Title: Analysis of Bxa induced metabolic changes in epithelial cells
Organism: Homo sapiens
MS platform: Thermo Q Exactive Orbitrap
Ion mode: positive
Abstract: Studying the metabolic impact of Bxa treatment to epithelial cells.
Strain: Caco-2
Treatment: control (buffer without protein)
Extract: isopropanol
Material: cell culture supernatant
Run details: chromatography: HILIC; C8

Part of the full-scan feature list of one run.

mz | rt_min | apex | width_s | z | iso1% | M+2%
276.144 | 8.32 | 5.6e4 | 4 | 1 | 11 | -
171.084 | 8.32 | 4.4e4 | 7 | - | - | -
268.052 | 8.34 | 2.3e4 | 2 | - | - | -
105.104 | 8.36 | 7.3e4 | 4 | 1 | 9 | -
243.184 | 8.38 | 2.3e4 | 2 | - | - | -
191.040 | 8.38 | 1.5e5 | 1 | - | - | -
196.170 | 8.39 | 1.4e5 | 3 | - | - | -
490.161 | 8.40 | 3.3e4 | 6 | 1 | 17 | -
322.110 | 8.40 | 5.8e4 | 5 | 1 | 11 | -
547.267 | 8.40 | 3.5e4 | 2 | 1 | 18 | -
172.031 | 8.40 | 2.1e4 | 6 | - | - | -
453.180 | 8.41 | 6.5e4 | 4 | 1 | 17 | -
133.074 | 8.41 | 5.9e4 | 3 | - | - | -
307.110 | 8.41 | 4.4e4 | 3 | 1 | 9 | -
438.180 | 8.41 | 4.3e4 | 3 | 1 | 17 | -
176.041 | 8.41 | 3.9e4 | 4 | - | - | -
584.249 | 8.41 | 2.0e4 | 3 | - | - | -
475.162 | 8.41 | 2.0e4 | 3 | 1 | 13 | -
344.092 | 8.41 | 1.9e4 | 5 | - | - | -
118.086 | 8.42 | 2.0e5 | 3 | - | - | -
90.055 | 8.42 | 1.6e5 | 4 | 1 | 3 | -
152.022 | 8.42 | 2.9e4 | 5 | - | - | -
116.071 | 8.42 | 2.0e5 | 1 | - | - | -
160.097 | 8.42 | 3.2e4 | 4 | - | - | -
161.038 | 8.43 | 2.8e4 | 4 | - | - | -
222.112 | 8.43 | 2.1e4 | 8 | - | - | -
116.071 | 8.44 | 2.0e5 | 3 | - | - | -
191.040 | 8.44 | 1.7e5 | 6 | - | - | -
152.071 | 8.44 | 5.2e4 | 4 | - | - | -
489.315 | 8.44 | 2.2e4 | 5 | 2 | 63 | -
570.458 | 8.44 | 2.0e4 | 40 | - | - | -
86.096 | 8.45 | 8.4e4 | 9 | - | - | -
159.076 | 8.46 | 1.1e5 | 1 | - | - | -
393.147 | 8.46 | 2.3e4 | 3 | - | - | -
598.180 | 8.46 | 2.1e4 | 3 | - | - | -
148.097 | 8.47 | 6.8e4 | 7 | - | - | -
150.058 | 8.47 | 2.3e4 | 23 | - | - | -
408.147 | 8.47 | 2.2e4 | 3 | - | - | -
202.119 | 8.47 | 2.0e4 | 15 | - | - | -
262.078 | 8.47 | 1.5e5 | 3 | 1 | 9 | -
501.166 | 8.47 | 1.1e5 | 2 | 1 | 22 | -
256.070 | 8.47 | 8.0e4 | 3 | 1 | 9 | 7
430.129 | 8.47 | 7.5e4 | 3 | 1 | 12 | -
201.087 | 8.47 | 5.5e4 | 3 | 1 | 11 | -
669.217 | 8.47 | 2.2e4 | 2 | - | - | -
116.071 | 8.48 | 1.9e5 | 2 | - | - | -
214.059 | 8.48 | 5.2e4 | 3 | - | - | -
459.155 | 8.48 | 3.2e4 | 2 | 1 | 14 | -
465.648 | 8.48 | 2.1e4 | 2 | - | - | -
278.052 | 8.48 | 3.8e4 | 3 | - | - | -
189.123 | 8.49 | 3.9e4 | 4 | - | - | -
220.067 | 8.50 | 5.4e4 | 4 | 1 | 9 | -
143.959 | 8.50 | 8.4e4 | 4 | - | - | -
186.981 | 8.50 | 8.0e4 | 4 | - | - | -
146.081 | 8.50 | 6.5e4 | 4 | - | - | -
175.108 | 8.51 | 1.3e5 | 2 | - | - | -
123.080 | 8.51 | 7.7e4 | 8 | 1 | 9 | -
161.970 | 8.51 | 6.3e4 | 4 | - | - | -
146.081 | 8.52 | 8.4e4 | 4 | 1 | 7 | -
72.081 | 8.52 | 4.9e4 | 20 | - | - | -
197.090 | 8.53 | 4.0e4 | 4 | - | - | -
100.076 | 8.53 | 2.4e4 | 39 | - | - | -
175.108 | 8.54 | 1.5e5 | 2 | 1 | 8 | -
146.980 | 8.54 | 3.8e4 | 39 | - | - | -
140.068 | 8.54 | 3.6e4 | 13 | - | - | -
307.122 | 8.54 | 2.2e4 | 4 | 1 | 17 | -
262.129 | 8.54 | 2.1e4 | 4 | - | - | -
130.159 | 8.55 | 2.1e4 | 40 | - | - | -
152.071 | 8.55 | 5.2e4 | 16 | - | - | -
163.123 | 8.55 | 5.1e4 | 4 | - | - | -
203.081 | 8.57 | 1.1e5 | 4 | - | - | -
226.952 | 8.57 | 3.7e4 | 17 | - | - | -
262.180 | 8.57 | 3.7e4 | 39 | - | - | -
180.087 | 8.57 | 3.6e4 | 30 | - | - | -
347.150 | 8.57 | 1.9e4 | 4 | 1 | 34 | -
216.063 | 8.58 | 5.5e4 | 3 | - | - | -
102.128 | 8.58 | 5.0e4 | 39 | - | - | -
296.046 | 8.58 | 4.0e4 | 18 | - | - | -
330.300 | 8.58 | 3.5e4 | 39 | - | - | -
289.293 | 8.59 | 6.1e4 | 39 | - | - | -
228.098 | 8.59 | 5.3e4 | 3 | 1 | 15 | -
298.101 | 8.59 | 5.2e4 | 5 | 1 | 11 | -
118.065 | 8.59 | 3.9e4 | 39 | - | - | -
123.080 | 8.59 | 8.5e4 | 20 | - | - | -
250.178 | 8.59 | 4.3e4 | 17 | - | - | -
231.116 | 8.60 | 2.4e4 | 40 | - | - | -
188.978 | 8.60 | 2.0e4 | 12 | - | - | -
163.133 | 8.60 | 1.3e5 | 40 | - | - | -
316.321 | 8.60 | 1.2e5 | 40 | - | - | -
399.251 | 8.60 | 3.1e4 | 21 | 1 | 24 | -
140.996 | 8.61 | 1.0e5 | 2 | 1 | 5 | -
242.077 | 8.61 | 4.2e4 | 6 | 1 | 13 | -
482.405 | 8.61 | 2.8e4 | 41 | - | - | -
203.081 | 8.62 | 1.2e5 | 14 | - | - | -
74.096 | 8.62 | 1.1e5 | 13 | - | - | -
161.970 | 8.62 | 1.1e5 | 2 | - | - | -
144.982 | 8.62 | 7.6e4 | 14 | - | - | -
125.986 | 8.62 | 6.0e4 | 19 | - | - | -
238.907 | 8.62 | 3.4e4 | 11 | - | - | -
526.432 | 8.62 | 2.6e4 | 40 | - | - | -
